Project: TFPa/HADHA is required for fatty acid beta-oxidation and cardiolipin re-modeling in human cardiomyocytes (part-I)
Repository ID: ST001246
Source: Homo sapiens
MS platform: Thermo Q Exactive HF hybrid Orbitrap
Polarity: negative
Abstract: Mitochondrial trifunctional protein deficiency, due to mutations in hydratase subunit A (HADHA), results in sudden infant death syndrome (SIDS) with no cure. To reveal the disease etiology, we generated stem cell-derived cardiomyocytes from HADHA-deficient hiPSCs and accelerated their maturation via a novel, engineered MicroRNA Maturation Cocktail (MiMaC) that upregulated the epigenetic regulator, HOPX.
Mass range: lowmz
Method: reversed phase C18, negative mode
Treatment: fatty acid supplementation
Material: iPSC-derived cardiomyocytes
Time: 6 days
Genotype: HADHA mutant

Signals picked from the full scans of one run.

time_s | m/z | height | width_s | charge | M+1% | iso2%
44 | 431.193 | 1.2e5 | 7 | - | - | -
44 | 122.035 | 2.1e5 | 4 | - | - | -
45 | 139.039 | 3.1e5 | 3 | - | - | -
45 | 116.933 | 1.3e5 | 3 | - | - | -
45 | 119.946 | 4.8e5 | 6 | - | - | -
46 | 127.000 | 7.2e5 | 3 | - | - | -
46 | 116.971 | 3.1e5 | 27 | - | - | -
47 | 181.009 | 1.1e5 | 25 | - | - | -
48 | 212.128 | 4.4e5 | 6 | - | - | -
49 | 299.006 | 1.3e5 | 14 | - | - | -
49 | 143.990 | 2.2e5 | 26 | - | - | -
50 | 212.016 | 5.7e5 | 3 | - | - | -
51 | 121.943 | 1.8e5 | 27 | - | - | -
51 | 325.184 | 7.6e5 | 5 | 1 | 16 | -
52 | 212.127 | 3.2e5 | 4 | - | - | -
52 | 127.000 | 6.3e5 | 3 | - | - | -
52 | 143.915 | 7.1e5 | 33 | - | - | -
53 | 271.228 | 1.3e5 | 5 | - | - | -
54 | 119.946 | 4.2e5 | 2 | - | - | -
54 | 208.351 | 1.2e5 | 4 | - | - | -
55 | 212.926 | 1.8e5 | 6 | - | - | -
55 | 211.229 | 1.7e5 | 5 | - | - | -
55 | 342.265 | 1.1e5 | 7 | - | - | -
56 | 212.056 | 2.0e5 | 17 | - | - | -
56 | 273.092 | 1.2e5 | 4 | - | - | -
56 | 215.897 | 1.1e5 | 4 | - | - | -
56 | 199.170 | 8.7e5 | 6 | 1 | 15 | -
56 | 118.040 | 4.4e5 | 3 | - | - | -
56 | 545.187 | 3.5e5 | 6 | 1 | 29 | 32
56 | 116.024 | 2.2e5 | 7 | - | - | -
57 | 127.000 | 7.2e5 | 5 | - | - | -
57 | 569.231 | 4.2e5 | 6 | 1 | 38 | -
57 | 572.206 | 3.0e5 | 5 | 1 | 34 | -
57 | 122.035 | 2.4e5 | 10 | - | - | -
57 | 555.216 | 2.2e5 | 5 | 1 | 25 | -
57 | 194.905 | 1.5e5 | 8 | - | - | -
58 | 212.018 | 7.0e5 | 3 | - | - | -
58 | 212.093 | 3.2e5 | 2 | - | - | -
58 | 130.040 | 4.3e5 | 16 | - | - | -
58 | 356.281 | 4.0e5 | 7 | - | - | -
58 | 353.212 | 3.0e5 | 6 | 1 | 27 | -
58 | 253.217 | 1.6e5 | 7 | - | - | -
59 | 116.933 | 1.4e5 | 7 | - | - | -
59 | 456.335 | 1.2e5 | 7 | - | - | -
59 | 212.021 | 5.3e5 | 3 | - | - | -
59 | 212.056 | 2.0e5 | 5 | - | - | -
59 | 480.381 | 1.8e5 | 6 | 1 | 33 | -
60 | 339.200 | 8.9e5 | 6 | 1 | 23 | 3
60 | 233.154 | 3.0e5 | 4 | - | - | -
60 | 466.365 | 1.4e5 | 6 | - | - | -
60 | 483.355 | 1.3e5 | 4 | - | - | -
61 | 118.040 | 4.5e5 | 4 | - | - | -
61 | 297.244 | 4.4e5 | 9 | - | - | -
61 | 500.279 | 2.3e5 | 5 | - | - | -
61 | 509.289 | 1.8e5 | 6 | 1 | 17 | -
61 | 354.265 | 1.5e5 | 5 | - | - | -
61 | 500.360 | 1.3e5 | 5 | - | - | -
62 | 212.127 | 3.1e5 | 3 | - | - | -
62 | 212.097 | 1.5e5 | 29 | - | - | -
62 | 204.970 | 1.2e5 | 12 | - | - | -
63 | 358.242 | 1.2e5 | 4 | - | - | -
64 | 117.927 | 2.0e5 | 34 | - | - | -
64 | 303.233 | 1.1e5 | 4 | - | - | -
64 | 221.154 | 1.2e5 | 4 | - | - | -
64 | 132.019 | 5.3e5 | 16 | - | - | -
64 | 279.233 | 2.7e5 | 4 | - | - | -
65 | 225.186 | 3.8e5 | 4 | - | - | -
65 | 117.045 | 1.4e5 | 85 | - | - | -
65 | 212.059 | 3.8e5 | 83 | - | - | -
66 | 212.020 | 6.6e5 | 2 | - | - | -
67 | 250.145 | 2.4e5 | 4 | - | - | -
67 | 212.052 | 1.2e5 | 9 | - | - | -
68 | 212.927 | 1.3e5 | 6 | - | - | -
68 | 211.226 | 1.2e5 | 3 | - | - | -
68 | 116.024 | 2.5e5 | 76 | - | - | -
69 | 127.000 | 6.4e5 | 3 | - | - | -
69 | 212.134 | 5.8e5 | 4 | - | - | -
70 | 213.186 | 3.9e5 | 4 | - | - | -
71 | 132.019 | 5.5e5 | 7 | - | - | -
71 | 130.040 | 5.0e5 | 76 | - | - | -
71 | 120.056 | 5.0e5 | 4 | - | - | -
71 | 105.045 | 1.4e5 | 46 | - | - | -
72 | 614.270 | 1.2e5 | 4 | - | - | -
72 | 212.018 | 7.0e5 | 9 | 1 | 11 | -
72 | 106.040 | 5.8e5 | 40 | - | - | -
72 | 522.237 | 3.8e5 | 5 | 1 | 32 | 34
72 | 121.040 | 2.2e5 | 60 | - | - | -
72 | 116.069 | 1.3e5 | 4 | - | - | -
73 | 134.894 | 8.2e5 | 4 | - | - | -
73 | 546.282 | 6.8e5 | 5 | 1 | 27 | -
73 | 118.040 | 5.3e5 | 9 | - | - | -
73 | 109.040 | 3.7e5 | 28 | - | - | -
73 | 122.035 | 2.7e5 | 25 | - | - | -
73 | 628.285 | 2.7e5 | 4 | - | - | -
73 | 107.024 | 2.5e5 | 61 | - | - | -
73 | 549.256 | 2.5e5 | 5 | 1 | 33 | -
73 | 136.891 | 2.4e5 | 10 | - | - | -
73 | 532.266 | 2.2e5 | 4 | 1 | 18 | -
73 | 142.040 | 2.1e5 | 63 | - | - | -
73 | 486.260 | 2.0e5 | 5 | - | - | -
73 | 604.241 | 1.8e5 | 4 | 1 | 17 | 38
73 | 431.193 | 1.6e5 | 8 | 1 | 42 | -
73 | 929.566 | 1.4e5 | 2 | 1 | 70 | -
73 | 450.167 | 1.3e5 | 4 | - | - | -
73 | 554.347 | 1.6e5 | 3 | - | - | -
74 | 212.133 | 5.7e5 | 2 | - | - | -
74 | 165.040 | 2.0e5 | 5 | - | - | -
74 | 212.097 | 1.2e5 | 16 | - | - | -
75 | 251.202 | 2.5e5 | 4 | - | - | -
77 | 301.160 | 3.7e5 | 4 | 1 | 27 | -
77 | 109.039 | 3.5e5 | 4 | - | - | -
77 | 554.290 | 1.2e5 | 3 | - | - | -
77 | 344.281 | 3.6e5 | 4 | 1 | 22 | -
77 | 458.349 | 2.7e5 | 4 | 1 | 37 | -
77 | 211.229 | 1.3e5 | 3 | - | - | -
78 | 132.019 | 5.2e5 | 9 | - | - | -
79 | 160.973 | 1.2e5 | 3 | - | - | -
79 | 299.202 | 3.9e5 | 4 | 1 | 23 | -
80 | 301.217 | 9.5e5 | 4 | 1 | 27 | -
80 | 212.926 | 1.7e5 | 6 | - | - | -
80 | 211.227 | 1.5e5 | 4 | - | - | -
80 | 118.040 | 5.2e5 | 5 | - | - | -
80 | 599.321 | 4.2e5 | 5 | 1 | 34 | -
80 | 540.331 | 4.2e5 | 3 | 1 | 33 | -
80 | 109.040 | 4.0e5 | 12 | - | - | -
80 | 530.302 | 1.2e5 | 4 | - | - | -
80 | 212.018 | 7.0e5 | 16 | - | - | -
81 | 212.015 | 4.8e5 | 7 | - | - | -
81 | 239.201 | 2.6e5 | 5 | - | - | -
81 | 215.896 | 1.2e5 | 6 | - | - | -
81 | 116.933 | 2.5e5 | 5 | - | - | -
81 | 580.362 | 2.4e5 | 4 | 1 | 26 | -
81 | 452.278 | 1.3e5 | 4 | - | - | -
81 | 208.353 | 1.2e5 | 5 | - | - | -
83 | 132.019 | 4.9e5 | 8 | - | - | -
83 | 123.901 | 1.3e5 | 3 | - | - | -
83 | 266.179 | 1.2e5 | 4 | - | - | -
84 | 277.217 | 7.5e5 | 6 | 1 | 20 | -
84 | 470.349 | 1.4e5 | 4 | - | - | -
84 | 173.082 | 1.2e5 | 5 | - | - | -
85 | 281.249 | 8.9e5 | 5 | 1 | 20 | -
85 | 484.365 | 3.2e5 | 4 | 1 | 30 | -
85 | 212.131 | 7.3e5 | 32 | - | - | -
85 | 212.022 | 3.5e5 | 4 | - | - | -
86 | 311.202 | 1.8e5 | 4 | - | - | -
86 | 137.035 | 1.1e5 | 24 | - | - | -
87 | 127.000 | 8.0e5 | 4 | - | - | -
87 | 141.000 | 4.9e5 | 36 | - | - | -
87 | 118.040 | 4.5e5 | 5 | - | - | -
87 | 181.009 | 1.3e5 | 17 | - | - | -
87 | 204.970 | 1.2e5 | 7 | - | - | -
87 | 171.102 | 2.1e5 | 4 | - | - | -
87 | 480.273 | 1.3e5 | 4 | - | - | -
87 | 328.984 | 1.2e5 | 12 | - | - | -
88 | 212.128 | 5.2e5 | 10 | - | - | -
88 | 489.260 | 3.8e5 | 7 | 1 | 30 | -
88 | 143.990 | 2.2e5 | 22 | - | - | -
88 | 186.113 | 1.6e5 | 3 | - | - | -
88 | 212.052 | 1.3e5 | 5 | - | - | -
89 | 301.160 | 9.2e5 | 4 | 1 | 22 | -
89 | 580.363 | 3.0e5 | 4 | 1 | 33 | -
89 | 157.086 | 1.2e5 | 5 | - | - | -
90 | 212.097 | 1.2e5 | 5 | - | - | -
90 | 127.000 | 7.4e5 | 6 | - | - | -
90 | 118.040 | 4.7e5 | 5 | - | - | -
90 | 478.294 | 2.7e5 | 4 | 1 | 28 | -
91 | 568.362 | 6.9e5 | 4 | 1 | 28 | -
91 | 120.056 | 4.8e5 | 11 | - | - | -
91 | 554.347 | 1.6e5 | 4 | - | - | -
91 | 697.359 | 1.3e5 | 6 | 1 | 28 | -
92 | 212.056 | 2.3e5 | 9 | - | - | -
92 | 327.233 | 5.1e5 | 4 | 1 | 25 | -
92 | 212.021 | 5.4e5 | 3 | - | - | -
92 | 530.289 | 1.2e5 | 4 | 1 | 24 | -
93 | 212.015 | 3.5e5 | 1 | - | - | -
94 | 436.284 | 6.1e5 | 4 | 1 | 26 | -
94 | 339.233 | 3.6e5 | 4 | 1 | 21 | -
95 | 212.018 | 7.3e5 | 37 | - | - | -
95 | 186.113 | 1.4e5 | 4 | - | - | -
96 | 212.134 | 5.8e5 | 6 | - | - | -
96 | 243.953 | 1.7e5 | 53 | - | - | -
96 | 431.193 | 1.4e5 | 4 | - | - | -
96 | 506.289 | 3.5e5 | 3 | 1 | 20 | -
96 | 246.981 | 2.0e5 | 25 | - | - | -
96 | 118.968 | 1.1e5 | 16 | - | - | -
97 | 119.946 | 4.9e5 | 3 | - | - | -
97 | 115.029 | 1.3e5 | 17 | - | - | -
97 | 222.936 | 1.2e5 | 20 | - | - | -
97 | 121.943 | 1.8e5 | 16 | - | - | -
98 | 132.019 | 5.2e5 | 22 | - | - | -
98 | 556.305 | 1.6e5 | 4 | 1 | 43 | -
99 | 212.015 | 6.1e5 | 2 | - | - | -
100 | 120.056 | 4.4e5 | 11 | - | - | -
100 | 636.350 | 2.9e5 | 4 | - | - | -
100 | 571.338 | 2.7e5 | 4 | 1 | 38 | -
100 | 570.342 | 2.5e5 | 4 | - | - | -
100 | 505.255 | 2.1e5 | 4 | 1 | 32 | -
100 | 128.034 | 1.2e5 | 4 | - | - | -
100 | 212.134 | 5.8e5 | 3 | - | - | -
100 | 544.318 | 5.6e5 | 4 | 1 | 27 | 33
100 | 494.326 | 2.3e5 | 4 | 1 | 17 | -
100 | 650.366 | 1.9e5 | 4 | 1 | 40 | -
100 | 626.321 | 1.5e5 | 4 | 1 | 26 | 46
100 | 118.040 | 5.5e5 | 26 | - | - | -
100 | 652.345 | 1.4e5 | 4 | 1 | 27 | -
102 | 109.040 | 4.2e5 | 19 | - | - | -
102 | 122.035 | 2.5e5 | 29 | - | - | -
102 | 118.003 | 2.0e5 | 65 | - | - | -
102 | 462.299 | 6.6e5 | 4 | 1 | 24 | -
103 | 212.052 | 1.2e5 | 7 | - | - | -
103 | 106.040 | 5.6e5 | 28 | - | - | -
104 | 385.236 | 2.4e5 | 4 | 1 | 28 | -
104 | 136.891 | 1.9e5 | 4 | - | - | -
104 | 371.220 | 1.6e5 | 4 | - | - | -
104 | 212.927 | 1.4e5 | 6 | - | - | -
104 | 215.898 | 1.3e5 | 5 | - | - | -
105 | 119.946 | 4.1e5 | 5 | - | - | -
105 | 208.352 | 1.3e5 | 6 | - | - | -
107 | 212.926 | 1.4e5 | 2 | - | - | -
107 | 211.227 | 1.3e5 | 7 | - | - | -
108 | 232.975 | 1.2e5 | 4 | - | - | -
108 | 127.000 | 7.3e5 | 4 | - | - | -
108 | 212.021 | 5.5e5 | 7 | - | - | -
109 | 211.230 | 1.4e5 | 5 | - | - | -
109 | 232.965 | 1.2e5 | 10 | - | - | -
110 | 246.981 | 2.3e5 | 32 | - | - | -
110 | 143.915 | 5.0e5 | 27 | - | - | -
110 | 212.927 | 1.4e5 | 3 | - | - | -
110 | 204.970 | 1.3e5 | 10 | - | - | -
110 | 212.052 | 1.2e5 | 4 | - | - | -
111 | 181.009 | 1.6e5 | 31 | - | - | -
111 | 112.984 | 1.6e5 | 8 | - | - | -
111 | 361.236 | 1.2e5 | 4 | - | - | -
111 | 328.984 | 1.2e5 | 21 | - | - | -
111 | 344.135 | 1.5e5 | 4 | - | - | -
111 | 245.191 | 1.2e5 | 4 | - | - | -
111 | 449.313 | 1.2e5 | 8 | - | - | -
112 | 338.270 | 4.6e5 | 3 | 1 | 19 | -
112 | 117.927 | 1.9e5 | 33 | - | - | -
112 | 139.006 | 1.2e5 | 4 | - | - | -
112 | 119.946 | 4.5e5 | 9 | - | - | -
113 | 127.000 | 7.5e5 | 10 | - | - | -
114 | 423.276 | 5.1e5 | 4 | 1 | 32 | -
115 | 136.891 | 2.4e5 | 17 | - | - | -
115 | 413.247 | 1.8e5 | 4 | - | - | -
116 | 239.059 | 4.8e5 | 5 | - | - | -
116 | 212.052 | 1.5e5 | 3 | - | - | -
116 | 223.028 | 1.4e5 | 5 | - | - | -
116 | 132.019 | 4.8e5 | 6 | - | - | -
117 | 109.039 | 3.6e5 | 10 | - | - | -
117 | 134.035 | 2.6e5 | 26 | - | - | -
118 | 107.024 | 2.2e5 | 32 | - | - | -
118 | 413.291 | 2.7e5 | 3 | 1 | 32 | -
118 | 486.380 | 1.4e5 | 3 | - | - | -
119 | 119.946 | 4.8e5 | 6 | - | - | -
119 | 118.968 | 1.4e5 | 17 | - | - | -
119 | 243.953 | 2.0e5 | 21 | - | - | -
120 | 141.000 | 4.9e5 | 21 | - | - | -
121 | 212.130 | 7.4e5 | 19 | - | - | -
122 | 118.040 | 4.7e5 | 3 | - | - | -
123 | 127.000 | 7.4e5 | 3 | 1 | 4 | -
123 | 212.097 | 1.1e5 | 13 | - | - | -
123 | 118.040 | 4.9e5 | 2 | - | - | -
123 | 132.019 | 4.9e5 | 3 | - | - | -
123 | 568.362 | 3.3e5 | 3 | 1 | 31 | -
123 | 118.004 | 2.0e5 | 48 | - | - | -
124 | 393.285 | 1.3e5 | 10 | - | - | -
124 | 267.233 | 5.0e5 | 8 | 1 | 19 | -
126 | 480.310 | 7.7e5 | 4 | 1 | 28 | -
126 | 215.897 | 1.3e5 | 3 | - | - | -
126 | 208.353 | 1.2e5 | 6 | - | - | -
128 | 212.927 | 1.6e5 | 4 | - | - | -
128 | 211.227 | 1.5e5 | 5 | - | - | -
128 | 558.321 | 1.6e5 | 4 | 1 | 44 | -
129 | 134.894 | 6.3e5 | 33 | - | - | -
129 | 678.400 | 1.4e5 | 6 | - | - | -
130 | 143.990 | 2.0e5 | 32 | - | - | -
131 | 136.891 | 1.9e5 | 3 | - | - | -
131 | 269.249 | 1.4e5 | 11 | - | - | -
131 | 123.055 | 1.4e5 | 5 | - | - | -
132 | 212.132 | 7.4e5 | 14 | - | - | -
132 | 109.040 | 4.2e5 | 13 | - | - | -
132 | 144.056 | 3.9e5 | 132 | - | - | -
132 | 122.035 | 3.1e5 | 22 | - | - | -
132 | 134.035 | 2.8e5 | 6 | - | - | -
132 | 121.040 | 2.4e5 | 23 | - | - | -
133 | 118.040 | 5.5e5 | 12 | - | - | -
133 | 326.239 | 2.3e5 | 2 | - | - | -
133 | 325.218 | 1.5e5 | 2 | - | - | -
133 | 282.252 | 1.4e5 | 4 | - | - | -
133 | 127.000 | 8.4e5 | 12 | - | - | -
133 | 212.016 | 7.3e5 | 4 | - | - | -
133 | 344.136 | 2.6e5 | 3 | - | - | -
133 | 304.940 | 1.5e5 | 31 | - | - | -
133 | 115.920 | 8.4e5 | 10 | - | - | -
133 | 304.257 | 6.3e5 | 4 | - | - | -
133 | 340.255 | 5.7e5 | 3 | - | - | -
133 | 353.281 | 4.9e5 | 3 | - | - | -
133 | 374.281 | 3.6e5 | 4 | - | - | -
133 | 293.176 | 3.5e5 | 6 | - | - | -
133 | 256.309 | 2.6e5 | 4 | - | - | -
133 | 449.313 | 2.2e5 | 5 | - | - | -
133 | 354.276 | 2.1e5 | 4 | - | - | -
134 | 514.492 | 1.0e6 | 2 | 1 | 42 | -
134 | 533.455 | 9.6e5 | 2 | 1 | 40 | -
134 | 408.248 | 6.9e5 | 2 | - | - | -
134 | 587.508 | 6.6e5 | 2 | 1 | 40 | -
134 | 419.239 | 6.4e5 | 4 | - | - | -
134 | 351.221 | 3.8e5 | 3 | - | - | -
134 | 256.313 | 3.7e5 | 3 | - | - | -
134 | 313.192 | 3.5e5 | 3 | - | - | -
134 | 413.222 | 3.3e5 | 2 | - | - | -
134 | 184.043 | 3.2e5 | 6 | - | - | -
134 | 339.215 | 3.0e5 | 5 | - | - | -
134 | 536.474 | 2.9e5 | 1 | - | - | -
134 | 615.459 | 2.6e5 | 2 | - | - | -
134 | 377.229 | 2.2e5 | 3 | - | - | -
134 | 395.195 | 1.4e5 | 4 | - | - | -
134 | 119.024 | 2.7e5 | 56 | - | - | -
134 | 141.019 | 1.3e5 | 8 | - | - | -
135 | 212.019 | 8.2e5 | 9 | - | - | -
135 | 254.117 | 2.9e5 | 4 | - | - | -
135 | 251.851 | 2.5e5 | 3 | - | - | -
135 | 258.683 | 2.4e5 | 3 | - | - | -
135 | 260.270 | 2.4e5 | 3 | - | - | -
135 | 431.194 | 2.3e5 | 3 | - | - | -
135 | 439.307 | 1.3e5 | 5 | - | - | -
135 | 120.056 | 5.5e5 | 24 | - | - | -
135 | 178.061 | 2.4e5 | 2 | - | - | -
136 | 106.040 | 5.9e5 | 65 | - | - | -
136 | 315.254 | 2.3e5 | 3 | - | - | -
136 | 132.056 | 4.0e5 | 73 | - | - | -
136 | 491.360 | 1.8e5 | 6 | - | - | -
136 | 276.875 | 1.6e5 | 2 | - | - | -
136 | 132.019 | 5.8e5 | 15 | - | - | -
136 | 269.249 | 1.9e5 | 4 | - | - | -
136 | 105.045 | 1.7e5 | 33 | - | - | -
136 | 370.296 | 1.3e5 | 1 | - | - | -
136 | 215.883 | 1.3e5 | 1 | - | - | -
137 | 119.946 | 5.4e5 | 24 | - | - | -
137 | 387.252 | 2.1e5 | 3 | - | - | -
137 | 901.365 | 1.9e5 | 3 | 1 | 70 | -
137 | 212.133 | 6.1e5 | 6 | - | - | -
137 | 108.019 | 1.4e5 | 11 | - | - | -
138 | 131.035 | 1.4e5 | 8 | - | - | -
139 | 243.953 | 2.3e5 | 9 | - | - | -
139 | 116.933 | 1.1e5 | 7 | - | - | -
140 | 212.130 | 7.3e5 | 5 | - | - | -
140 | 328.984 | 1.2e5 | 6 | - | - | -
141 | 118.040 | 4.4e5 | 3 | - | - | -
141 | 121.943 | 1.8e5 | 9 | - | - | -
141 | 212.016 | 6.0e5 | 4 | 1 | 13 | -
141 | 304.940 | 1.2e5 | 9 | - | - | -
143 | 375.275 | 2.4e5 | 3 | 1 | 25 | -
143 | 389.291 | 8.5e5 | 4 | 1 | 27 | -
143 | 464.315 | 8.4e5 | 4 | 1 | 24 | -
143 | 127.000 | 8.1e5 | 8 | - | - | -
143 | 115.920 | 9.6e5 | 5 | - | - | -
143 | 132.019 | 4.6e5 | 5 | - | - | -
143 | 136.891 | 2.3e5 | 4 | - | - | -
144 | 158.938 | 2.1e5 | 5 | - | - | -
144 | 102.931 | 1.6e5 | 6 | - | - | -
144 | 118.968 | 1.5e5 | 29 | - | - | -
144 | 299.006 | 1.3e5 | 6 | - | - | -
145 | 365.246 | 2.3e5 | 3 | 1 | 14 | -
145 | 395.265 | 1.5e5 | 5 | - | - | -
145 | 118.926 | 1.2e5 | 4 | - | - | -
145 | 220.020 | 3.3e5 | 4 | - | - | -
145 | 328.984 | 2.2e5 | 6 | - | - | -
145 | 204.970 | 2.0e5 | 4 | - | - | -
145 | 410.987 | 1.4e5 | 5 | - | - | -
145 | 269.088 | 1.3e5 | 5 | - | - | -
145 | 236.971 | 1.3e5 | 11 | - | - | -
145 | 352.946 | 1.2e5 | 3 | - | - | -
145 | 433.336 | 1.2e5 | 7 | - | - | -
146 | 293.176 | 6.0e5 | 4 | 1 | 18 | -
146 | 184.043 | 5.3e5 | 5 | 1 | 16 | -
146 | 117.927 | 5.1e5 | 4 | - | - | -
146 | 280.265 | 5.0e5 | 3 | - | - | -
146 | 311.169 | 4.6e5 | 4 | 1 | 22 | -
146 | 246.981 | 4.1e5 | 5 | - | - | -
146 | 212.059 | 4.0e5 | 25 | - | - | -
146 | 181.009 | 2.5e5 | 5 | - | - | -
146 | 339.199 | 2.4e5 | 5 | - | - | -
146 | 286.974 | 2.2e5 | 3 | - | - | -
146 | 247.018 | 2.0e5 | 3 | - | - | -
146 | 270.943 | 1.9e5 | 2 | - | - | -
146 | 166.032 | 1.6e5 | 3 | - | - | -
146 | 419.320 | 1.4e5 | 7 | - | - | -
146 | 326.270 | 1.3e5 | 2 | - | - | -
146 | 325.184 | 7.8e5 | 4 | 1 | 20 | -
146 | 244.065 | 7.7e5 | 4 | - | - | -
146 | 141.000 | 4.9e5 | 33 | - | - | -
146 | 122.035 | 2.7e5 | 19 | - | - | -
146 | 377.237 | 2.3e5 | 3 | - | - | -
146 | 345.016 | 1.3e5 | 4 | - | - | -
146 | 297.153 | 1.2e5 | 4 | - | - | -
147 | 363.252 | 1.1e6 | 4 | 1 | 24 | -
147 | 327.254 | 7.1e5 | 4 | 1 | 26 | -
147 | 212.128 | 5.6e5 | 8 | - | - | -
